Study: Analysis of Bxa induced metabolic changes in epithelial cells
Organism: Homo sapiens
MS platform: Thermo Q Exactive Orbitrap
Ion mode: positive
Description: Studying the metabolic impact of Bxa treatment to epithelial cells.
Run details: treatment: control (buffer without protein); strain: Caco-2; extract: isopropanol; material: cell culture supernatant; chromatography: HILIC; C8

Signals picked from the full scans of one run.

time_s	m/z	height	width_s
289	482.294	5.8e4	3
289	367.238	4.5e4	2
289	126.022	3.9e4	2
289	168.033	2.8e4	2
290	163.060	4.4e4	12
290	203.081	1.1e5	2
290	342.968	3.2e4	8
290	356.942	3.0e4	6
290	446.028	2.3e4	7
290	410.051	7.7e4	10
290	306.991	7.1e4	7
290	354.945	3.0e4	4
290	308.988	2.3e4	8
290	344.965	2.0e4	7
291	229.988	3.3e4	10
291	515.170	1.9e5	26
291	196.170	1.7e5	4
291	151.061	9.6e4	6
291	732.547	2.3e4	19
292	275.993	5.3e4	11
292	283.104	4.9e4	5
292	321.999	2.3e4	9
292	325.113	2.3e4	7
292	158.027	1.9e5	10
292	172.956	7.9e4	7
292	290.123	2.0e4	25
292	354.080	7.1e4	3
293	144.066	1.7e5	5
293	145.050	1.2e5	8
293	89.507	9.9e4	4
293	127.039	7.6e4	9
294	118.065	8.6e4	9
294	204.087	4.2e4	10
294	162.076	5.0e4	14
294	92.037	2.9e4	178
294	109.028	1.9e4	12
295	144.066	1.8e5	2
295	533.326	7.1e4	3
295	202.078	3.4e4	248
296	440.149	5.5e4	17
